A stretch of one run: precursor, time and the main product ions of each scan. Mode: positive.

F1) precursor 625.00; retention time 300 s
91.0544 15
112.1126 76
115.0549 16
123.0811 23
128.0634 15
135.0802 23
156.0768 14
177.0926 14
208.1113 16
209.1205 18
224.1424 15
261.1107 34
365.1930 32
381.1878 15
450.2941 23
553.3195 100
554.3248 23
567.2984 45

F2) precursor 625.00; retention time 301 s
91.0545 21
112.1124 96
115.0545 24
123.0815 30
128.0629 21
135.0801 32
208.1124 23
209.1188 24
224.1432 21
261.1109 45
365.1935 42
381.1888 25
406.2180 24
445.2053 23
450.2934 39
553.3192 100
554.3223 26
567.2989 53

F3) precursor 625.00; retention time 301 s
91.0547 17
112.1125 81
115.0543 22
123.0815 28
128.0629 17
135.0808 22
209.1192 17
261.1106 34
365.1939 37
381.1881 17
406.2170 30
445.2048 25
450.2934 28
507.2497 18
553.3190 100
554.3223 26
567.2988 39
569.3071 16

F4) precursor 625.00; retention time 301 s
91.0548 16
105.0700 14
112.1125 64
115.0546 18
123.0811 17
128.0624 13
129.0687 13
135.0806 18
261.1104 27
277.1440 14
365.1924 32
406.2171 33
445.2043 27
450.2919 16
553.3192 100
554.3214 23
567.2991 36
569.3052 14

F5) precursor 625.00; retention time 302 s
91.0548 13
112.1124 54
115.0542 16
123.0810 15
128.0633 13
129.0686 12
133.0860 13
135.0810 18
261.1107 25
365.1933 32
406.2170 39
406.7192 13
445.2043 20
553.3193 100
554.3223 24
567.2988 29
569.3082 15
613.3405 13

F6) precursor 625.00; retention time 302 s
91.0551 13
112.1125 50
115.0551 18
128.0633 14
133.0865 19
135.0814 15
261.1113 25
267.1577 13
356.2045 13
365.1940 28
406.2171 51
406.7184 19
517.2278 17
553.3196 100
554.3228 24
567.2987 26
569.3078 18
613.3395 17

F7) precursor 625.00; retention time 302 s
112.1124 55
115.0543 23
123.0809 16
128.0622 16
133.0869 24
135.0810 18
158.0724 19
261.1104 29
356.2034 18
365.1933 28
406.2169 67
406.7180 22
517.2269 19
553.3194 100
554.3209 25
567.2978 32
569.3090 22
613.3389 21

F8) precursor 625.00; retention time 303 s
91.0547 26
112.1122 87
115.0542 39
128.0622 26
133.0864 36
135.0812 27
149.0237 34
158.0731 35
261.1107 43
365.1930 47
406.2176 74
406.7184 26
517.2253 25
553.3188 100
554.3209 26
563.3778 29
567.2986 46
569.3104 27

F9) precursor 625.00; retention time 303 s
91.0544 24
112.1125 100
115.0544 34
120.0810 23
123.0814 29
128.0628 24
135.0812 27
149.0237 46
158.0723 26
173.0962 23
207.0659 30
261.1107 37
337.2481 23
365.1938 46
406.2172 45
553.3193 54
563.3776 33
567.2993 44

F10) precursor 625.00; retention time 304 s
91.0542 22
112.1123 100
115.0544 25
120.0811 22
123.0809 26
128.0626 21
135.0810 26
149.0236 58
207.0653 34
261.1096 30
295.1525 22
307.1510 22
365.1927 50
406.2162 20
553.3172 22
563.3763 24
567.2993 28
597.3433 22

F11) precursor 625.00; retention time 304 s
91.0542 21
105.0702 18
112.1124 100
115.0545 21
120.0811 17
121.0289 21
123.0813 22
128.0631 16
135.0811 26
149.0237 54
177.0934 17
207.0667 33
261.1109 27
295.1529 17
307.1521 22
365.1933 56
563.3776 20
597.3456 25

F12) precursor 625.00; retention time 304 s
91.0546 23
105.0697 17
112.1122 100
115.0544 17
119.0861 17
123.0810 24
128.0635 18
135.0820 26
149.0234 42
152.0631 16
207.0667 27
261.1105 28
307.1505 22
365.1928 66
445.2050 21
563.3788 21
597.3439 24
611.3234 17

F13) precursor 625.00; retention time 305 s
91.0547 21
105.0702 17
112.1124 100
115.0547 16
119.0849 14
123.0814 23
128.0630 13
135.0812 23
149.0237 28
207.0655 17
261.1109 26
307.1520 22
365.1931 59
445.2035 38
547.2150 26
563.3769 21
597.3442 23
611.3234 20

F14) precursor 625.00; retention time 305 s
91.0541 20
105.0699 16
112.1123 100
115.0544 18
119.0856 14
123.0810 23
135.0806 20
149.0228 16
207.0670 15
214.1589 17
261.1118 25
307.1504 16
365.1924 45
445.2045 58
547.2151 36
563.3756 29
597.3432 29
611.3225 25

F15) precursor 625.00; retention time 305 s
91.0546 22
105.0701 17
112.1124 100
115.0543 16
123.0813 23
135.0815 25
149.0243 16
199.1355 24
214.1590 37
365.1932 33
405.2459 15
445.2043 70
446.2079 15
547.2148 39
563.3775 52
564.3796 15
597.3438 32
611.3265 31

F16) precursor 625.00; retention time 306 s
91.0547 23
105.0697 14
112.1122 100
115.0547 15
119.0857 15
123.0806 26
135.0805 24
177.0914 15
199.1351 42
214.1589 61
365.1930 25
405.2460 15
445.2050 55
547.2153 25
563.3765 65
564.3806 19
597.3437 34
611.3251 35

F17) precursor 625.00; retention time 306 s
91.0544 21
112.1124 100
119.0853 16
123.0814 27
135.0813 29
147.0838 15
199.1357 48
214.1590 68
311.1821 16
365.1941 22
405.2456 15
445.2039 31
489.2113 17
547.2181 15
563.3774 61
564.3793 19
597.3445 40
611.3241 41

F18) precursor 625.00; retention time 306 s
91.0545 21
112.1125 100
115.0545 16
123.0826 39
135.0803 25
149.0235 16
165.1010 19
199.1354 37
214.1593 56
247.1801 18
365.1917 21
445.2043 18
489.2108 16
563.3771 48
564.3796 16
597.3450 63
598.3476 19
611.3245 43

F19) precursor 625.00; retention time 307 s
91.0546 18
112.1122 93
115.0540 15
123.0821 43
135.0814 22
149.0237 20
165.1006 21
199.1361 19
214.1588 29
247.1800 21
310.2365 18
365.1921 18
413.2065 15
489.2104 17
563.3774 50
597.3446 100
598.3484 27
611.3256 37

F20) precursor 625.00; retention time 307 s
91.0549 12
112.1124 68
115.0548 11
123.0824 40
135.0813 14
149.0236 18
165.1010 17
207.0663 11
247.1804 24
310.2377 17
365.1935 13
428.2299 14
489.2110 12
563.3777 36
564.3803 12
597.3457 100
598.3480 28
611.3235 20

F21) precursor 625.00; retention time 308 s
91.0546 9
112.1125 55
123.0824 34
135.0808 10
147.0903 9
149.0238 16
156.0777 11
165.1019 16
247.1807 20
310.2365 17
428.2286 15
489.2118 9
563.3779 31
564.3799 9
597.3456 100
598.3490 28
611.3245 16
613.3240 10

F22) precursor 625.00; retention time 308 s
91.0546 9
112.1122 55
123.0820 37
135.0812 11
149.0236 18
156.0772 16
165.1011 13
207.0662 9
226.1588 10
247.1806 16
310.2375 19
428.2293 22
563.3759 29
564.3788 9
597.3449 100
598.3479 29
611.3244 18
613.3265 11

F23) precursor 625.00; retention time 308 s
112.1124 73
123.0821 48
133.0876 16
135.0806 13
149.0237 29
156.0773 23
226.1591 14
247.1805 16
298.2164 16
310.2378 24
428.2303 42
428.7320 15
563.3771 38
564.3816 12
597.3458 100
598.3489 29
611.3245 26
613.3312 16

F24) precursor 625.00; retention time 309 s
112.1125 98
123.0820 54
133.0876 28
135.0806 20
149.0240 39
156.0777 25
226.1587 19
298.2170 36
310.2367 22
428.2302 100
428.7317 38
450.2937 23
489.2108 27
563.3777 50
597.3455 95
598.3477 27
611.3251 39
613.3362 28

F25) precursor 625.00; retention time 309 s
112.1122 85
123.0817 40
133.0874 28
135.0809 20
149.0238 27
216.1380 22
275.1259 19
298.2162 50
405.2435 17
428.2297 100
428.7312 40
450.2932 32
489.2092 38
563.3773 37
597.3447 69
598.3481 19
611.3246 31
613.3370 26

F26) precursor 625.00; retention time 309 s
112.1125 100
123.0827 38
133.0873 26
149.0235 22
216.1387 32
275.1256 25
298.2169 80
346.2579 24
365.1930 23
428.2298 92
428.7311 30
450.2935 45
489.2097 58
563.3762 41
597.3448 88
598.3463 25
611.3232 34
613.3352 23

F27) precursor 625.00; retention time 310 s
112.1126 95
122.0968 22
123.0815 28
135.0815 21
216.1390 41
275.1260 22
298.2166 96
299.2185 22
346.2578 34
353.1692 27
365.1933 25
428.2303 46
450.2935 30
489.2097 46
563.3763 32
597.3456 100
598.3482 30
611.3237 33

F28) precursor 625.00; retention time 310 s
112.1125 69
122.0967 20
123.0805 17
135.0811 15
201.1164 21
216.1385 41
226.1589 19
298.2167 97
299.2197 21
346.2587 34
353.1678 20
365.1932 17
428.2285 15
489.2097 18
563.3766 21
597.3457 100
598.3478 28
611.3232 21

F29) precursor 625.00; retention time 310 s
112.1124 53
122.0968 21
123.0815 15
185.1202 17
201.1150 18
211.1360 17
214.1585 19
216.1385 41
226.1596 20
298.2166 96
299.2196 22
346.2584 33
365.1927 14
393.1620 14
463.3244 14
597.3449 100
598.3484 29
611.3239 22

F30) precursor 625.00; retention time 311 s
112.1126 49
122.0967 19
135.0811 13
185.1198 22
201.1160 18
211.1351 15
214.1581 24
216.1385 37
226.1590 20
298.2166 100
299.2197 22
346.2577 28
393.1617 12
463.3236 17
597.3455 99
598.3485 28
606.3464 13
611.3240 23

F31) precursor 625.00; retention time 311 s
112.1122 50
122.0969 19
123.0807 15
135.0806 15
185.1201 25
201.1148 18
211.1347 12
214.1588 27
216.1385 41
226.1595 24
298.2168 100
299.2198 21
346.2587 24
393.1614 15
463.3251 24
597.3445 87
598.3483 25
611.3235 27

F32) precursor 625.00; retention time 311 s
91.0547 15
112.1122 62
122.0967 20
123.0812 18
135.0809 18
185.1208 23
201.1143 19
214.1585 25
216.1381 39
226.1588 32
238.1562 13
298.2165 100
299.2202 22
346.2585 17
463.3241 29
597.3446 65
598.3490 17
611.3230 31

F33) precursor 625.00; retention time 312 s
91.0548 16
112.1124 73
122.0966 24
123.0819 22
135.0811 21
149.0248 14
201.1154 20
214.1584 19
216.1383 41
226.1589 49
238.1586 20
277.1419 17
298.2166 100
299.2194 19
331.2088 17
463.3246 21
597.3450 38
611.3251 26

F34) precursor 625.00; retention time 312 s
91.0547 18
112.1121 75
119.0860 14
122.0975 22
123.0813 22
135.0818 22
201.1155 21
210.1276 14
216.1383 40
226.1592 54
238.1591 22
277.1412 19
298.2169 100
299.2194 21
331.2086 16
393.1548 15
597.3447 15
611.3248 18

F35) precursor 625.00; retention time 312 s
91.0541 17
112.1123 69
115.0539 12
119.0857 13
122.0972 22
123.0808 19
135.0804 19
201.1167 20
210.1280 14
216.1380 42
226.1591 51
238.1591 24
277.1425 23
298.2169 100
299.2207 22
323.1839 12
331.2093 21
393.1527 15

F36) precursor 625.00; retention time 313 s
91.0544 15
112.1124 58
115.0550 14
122.0972 21
123.0812 19
135.0812 20
201.1161 20
210.1279 12
216.1386 44
226.1589 42
238.1580 20
277.1417 18
298.2167 100
299.2202 22
331.2087 25
367.2109 11
393.1539 15
563.3776 17

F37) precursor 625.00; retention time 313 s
91.0544 13
105.0710 11
112.1124 52
119.0858 10
122.0969 20
123.0812 17
135.0804 22
201.1158 21
216.1390 42
226.1589 36
238.1586 16
277.1410 13
298.2170 100
299.2205 20
331.2090 30
393.1540 10
450.2441 19
563.3779 19

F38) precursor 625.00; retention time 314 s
91.0548 12
105.0706 11
112.1125 49
115.0541 9
122.0970 21
123.0818 15
135.0809 23
201.1151 20
216.1387 45
221.0667 12
226.1589 30
238.1590 12
277.1419 10
298.2170 100
299.2200 22
331.2094 33
450.2434 26
563.3772 18

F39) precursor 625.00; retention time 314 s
91.0541 10
105.0700 9
112.1125 41
122.0968 21
123.0810 13
135.0811 23
201.1152 19
216.1386 41
226.1595 24
238.1587 9
298.2169 100
299.2192 21
307.1533 9
331.2090 31
400.2308 12
450.2437 32
450.7446 13
563.3779 18

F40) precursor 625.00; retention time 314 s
91.0542 9
112.1120 38
122.0965 21
123.0816 13
133.0862 10
135.0809 24
201.1153 21
216.1381 42
221.0652 11
226.1591 18
298.2167 100
299.2199 22
331.2089 25
400.2314 13
450.2432 51
450.7450 21
451.2443 10
563.3775 17

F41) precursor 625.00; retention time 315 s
91.0550 9
112.1125 34
122.0965 18
123.0818 11
133.0892 16
135.0813 24
201.1159 19
216.1390 42
221.0638 9
226.1590 13
298.2171 100
299.2199 22
331.2096 23
442.1308 9
450.2439 64
450.7457 24
451.2441 10
563.3773 17

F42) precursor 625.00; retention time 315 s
112.1121 29
122.0968 20
123.0812 9
133.0868 11
135.0809 26
201.1152 17
216.1385 40
217.1412 8
221.0639 12
226.1594 12
298.2170 100
299.2207 22
331.2093 28
442.1300 12
450.2438 52
450.7451 22
451.2457 8
563.3773 13

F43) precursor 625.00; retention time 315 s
112.1121 29
122.0968 18
123.0810 10
133.0865 10
135.0809 36
201.1151 19
216.1386 41
221.0639 18
226.1589 13
298.2170 100
299.2200 22
308.2228 12
331.2094 40
409.1769 9
442.1305 18
450.2437 38
450.7441 16
563.3779 9

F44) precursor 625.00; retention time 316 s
112.1123 43
122.0970 20
123.0813 14
135.0808 54
189.0380 12
201.1155 19
216.1391 42
221.0640 32
226.1593 22
290.2119 29
298.2173 100
299.2203 24
308.2229 52
331.2095 69
332.2127 12
409.1773 12
442.1304 27
450.2435 28

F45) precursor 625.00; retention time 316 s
112.1124 40
122.0968 11
123.0808 14
135.0811 42
136.0791 11
216.1387 20
221.0645 22
226.1594 19
290.2120 55
291.2148 10
298.2172 48
299.2196 10
308.2224 100
309.2253 17
331.2097 80
332.2131 11
442.1305 20
450.2449 11

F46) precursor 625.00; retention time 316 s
91.0547 6
112.1124 25
123.0810 8
135.0807 18
136.0774 8
216.1394 6
221.0640 7
226.1593 12
262.2169 8
290.2119 57
291.2146 11
298.2166 14
308.2225 100
309.2254 20
331.2094 49
332.2137 8
351.1787 6
442.1300 7

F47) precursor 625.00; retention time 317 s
91.0546 5
112.1127 21
123.0800 7
135.0808 10
136.0776 7
226.1593 9
262.2175 8
263.1259 5
290.2122 57
291.2144 10
298.2169 4
308.2226 100
309.2260 19
331.2095 45
332.2143 7
335.1483 5
351.1774 5
537.2330 5

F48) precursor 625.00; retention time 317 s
91.0546 6
112.1122 24
123.0800 7
135.0812 10
136.0764 7
226.1592 10
238.1591 7
262.2167 8
263.1275 8
290.2118 53
291.2150 12
308.2223 100
309.2254 17
331.2093 59
332.2127 10
335.1476 8
537.2301 5
603.2422 8

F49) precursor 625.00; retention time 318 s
91.0546 9
112.1124 36
123.0805 12
135.0811 13
210.1296 7
226.1593 19
238.1588 13
263.1263 12
267.1578 7
290.2126 52
291.2136 10
308.2226 90
309.2258 16
331.2098 100
332.2128 15
335.1480 14
351.1785 7
603.2425 12

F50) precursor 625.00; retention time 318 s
91.0546 8
112.1122 30
123.0813 8
135.0807 9
210.1284 8
211.1357 8
226.1595 20
238.1598 14
263.1256 13
267.1579 7
290.2119 20
307.1531 7
308.2223 34
331.2095 100
332.2130 16
335.1477 11
418.3026 9
603.2427 8

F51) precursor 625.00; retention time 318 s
91.0545 6
112.1126 28
123.0814 8
135.0813 9
210.1286 7
211.1360 7
226.1591 19
238.1597 13
263.1266 16
267.1566 6
290.2123 7
307.1527 7
308.2216 12
331.2097 100
332.2128 16
335.1471 7
418.3030 15
563.3770 7

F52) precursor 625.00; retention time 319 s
91.0545 7
112.1124 29
119.0862 6
120.0814 7
123.0810 9
135.0806 9
210.1273 6
226.1590 18
238.1590 14
263.1264 18
270.1495 7
295.1532 6
307.1539 7
331.2092 100
332.2133 17
418.3040 21
475.1945 6
563.3774 10

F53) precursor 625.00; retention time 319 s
91.0546 7
105.0699 7
112.1125 30
120.0803 8
123.0810 9
135.0806 9
226.1590 18
238.1592 15
263.1263 21
270.1490 7
277.1530 8
295.1538 7
331.2094 100
332.2130 15
418.3032 23
472.2562 10
475.1954 8
563.3770 12

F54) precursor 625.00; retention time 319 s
91.0547 8
112.1125 32
120.0817 10
123.0809 10
135.0806 10
226.1593 22
238.1594 15
263.1263 21
277.1525 7
295.1519 7
321.1676 6
331.2095 100
332.2137 17
418.3032 20
472.2566 21
472.7569 9
475.1942 9
563.3776 14

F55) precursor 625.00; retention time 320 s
91.0548 8
112.1127 31
115.0546 7
120.0818 7
123.0810 10
133.0877 7
135.0814 11
226.1593 25
238.1595 12
263.1269 18
331.2095 100
332.2130 17
418.3038 12
423.2004 7
472.2571 30
472.7587 14
475.1941 13
563.3776 14

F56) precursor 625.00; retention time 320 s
91.0546 8
112.1124 29
119.0859 7
120.0816 6
123.0807 9
135.0809 10
226.1595 26
238.1592 9
263.1266 16
331.2098 100
332.2136 17
423.2009 7
469.2452 11
472.2566 48
472.7585 21
473.2596 9
475.1957 16
563.3770 12

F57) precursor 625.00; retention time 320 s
91.0545 9
105.0700 8
112.1123 36
115.0546 8
123.0808 11
133.0864 11
135.0809 12
226.1591 28
238.1596 10
263.1257 21
331.2096 100
332.2135 15
469.2453 15
472.2566 82
472.7586 35
473.2591 12
475.1949 24
563.3783 13

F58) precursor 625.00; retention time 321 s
91.0546 12
112.1123 50
115.0546 11
123.0810 14
133.0873 15
135.0810 16
226.1590 27
238.1592 15
263.1270 32
331.2094 97
332.2140 15
469.2455 18
472.2563 100
472.7583 41
473.2588 14
475.1950 22
545.2365 11
563.3781 11

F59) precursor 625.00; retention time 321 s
91.0543 17
112.1126 69
119.0856 15
123.0812 22
133.0865 16
135.0815 26
226.1594 26
238.1593 24
263.1268 42
294.2436 22
331.2099 100
332.2132 19
469.2472 18
472.2563 86
472.7583 35
475.1963 19
479.2462 18
545.2375 16

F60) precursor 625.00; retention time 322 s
91.0546 22
105.0702 17
112.1125 81
115.0546 17
119.0857 18
123.0806 24
135.0819 30
174.1287 20
226.1590 28
238.1592 30
263.1266 39
294.2427 27
331.2093 100
405.1470 19
472.2575 53
472.7593 20
479.2477 23
545.2366 27

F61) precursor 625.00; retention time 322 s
91.0546 25
105.0700 21
112.1125 100
119.0858 21
123.0811 31
135.0810 31
174.1284 27
212.1642 20
226.1587 48
238.1593 43
240.1746 20
263.1263 35
294.2428 32
331.2095 96
405.1479 25
472.2564 30
545.2371 50
563.3775 23

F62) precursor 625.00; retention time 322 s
91.0551 25
105.0705 19
112.1127 100
115.0552 20
123.0817 30
135.0806 29
174.1283 35
226.1595 74
230.1906 21
238.1593 49
240.1750 22
263.1259 21
298.2167 21
331.2097 64
405.1488 20
545.2372 55
546.2434 19
563.3785 25

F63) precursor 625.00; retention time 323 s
91.0549 20
105.0705 17
112.1124 83
123.0813 28
135.0812 28
174.1287 32
196.1115 16
210.1294 23
226.1597 100
227.1636 22
230.1910 20
238.1597 42
240.1745 16
298.2166 23
321.1684 16
331.2083 35
545.2368 37
563.3763 17

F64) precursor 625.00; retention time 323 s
91.0550 17
112.1125 74
115.0545 14
123.0809 20
135.0807 21
174.1281 31
196.1125 15
210.1295 17
226.1594 100
227.1638 20
230.1899 15
238.1588 25
256.2083 14
298.2167 26
331.2090 20
387.1992 14
537.2324 15
545.2369 19

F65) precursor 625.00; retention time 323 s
91.0547 17
105.0707 16
112.1125 75
119.0853 15
123.0822 24
135.0811 19
174.1281 45
210.1272 14
226.1594 100
227.1632 20
230.1912 17
238.1589 21
256.2063 18
298.2168 31
321.1670 15
331.2090 17
387.1977 14
537.2337 14

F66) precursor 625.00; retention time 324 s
91.0547 25
105.0703 19
112.1125 95
115.0546 19
119.0852 18
123.0810 27
135.0809 27
174.1281 75
226.1596 100
227.1650 20
230.1904 23
238.1588 18
256.2064 31
298.2162 32
309.1687 23
321.1682 21
331.2095 19
365.1948 18

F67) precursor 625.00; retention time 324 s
91.0549 27
105.0699 18
112.1124 100
115.0539 20
119.0852 22
123.0814 32
135.0806 29
174.1281 88
226.1591 69
230.1905 24
256.2062 39
263.1270 18
309.1689 29
321.1681 23
331.2079 20
365.1923 20
444.2557 27
581.2571 19

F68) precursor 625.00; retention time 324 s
91.0544 25
105.0701 19
112.1125 100
115.0545 23
119.0855 21
123.0811 32
135.0813 31
174.1278 73
226.1589 48
230.1902 23
256.2064 33
309.1674 26
321.1666 20
365.1945 21
444.2581 27
451.2782 24
494.2707 26
581.2579 25

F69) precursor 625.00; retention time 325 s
91.0539 26
105.0703 22
112.1125 100
119.0863 20
123.0817 31
135.0811 36
174.1281 44
226.1593 40
230.1907 24
247.2178 24
256.2076 21
262.1626 23
286.0900 20
307.1530 20
451.2785 24
494.2701 60
494.7724 23
581.2579 27

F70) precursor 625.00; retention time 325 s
91.0543 24
112.1126 97
115.0547 20
123.0807 34
135.0813 33
166.0866 21
174.1280 28
226.1592 50
230.1912 33
238.1590 22
247.2170 32
262.1636 32
365.1951 20
451.2765 20
494.2701 100
494.7711 46
495.2692 22
581.2557 19

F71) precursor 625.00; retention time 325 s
91.0545 14
112.1126 54
123.0819 24
133.0863 17
135.0810 18
148.0767 12
166.0869 21
226.1590 34
228.1729 13
230.1906 20
238.1599 20
247.2180 23
262.1631 23
331.2108 12
449.1789 12
494.2705 100
494.7718 43
495.2709 17

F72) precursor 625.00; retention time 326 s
91.0546 11
112.1124 37
123.0807 23
133.0872 17
135.0802 13
148.0767 13
166.0867 24
226.1592 24
228.1740 12
230.1908 16
238.1597 17
247.2175 21
262.1627 15
449.1796 13
491.2628 11
494.2695 100
494.7715 44
495.2718 18

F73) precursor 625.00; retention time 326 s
83.0609 13
105.0708 11
112.1122 41
123.0807 33
133.0870 16
135.0813 15
148.0759 14
165.1391 15
166.0862 27
226.1594 22
228.1746 15
230.1908 18
238.1587 18
247.2176 29
449.1814 17
494.2704 100
494.7719 45
495.2718 19

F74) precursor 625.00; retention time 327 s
83.0605 21
112.1127 60
121.0290 18
123.0814 68
135.0801 19
148.0764 19
165.1386 26
166.0867 34
223.1376 18
226.1595 27
228.1744 21
230.1912 25
238.1600 32
240.1745 24
247.2177 56
449.1801 26
494.2714 100
494.7715 42

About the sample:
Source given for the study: cover crops
Setting: hydroponic
Method: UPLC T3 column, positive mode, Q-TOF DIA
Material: root exudate
Title: CoverCrop RootExudates LCMS/MS DIA
Accession: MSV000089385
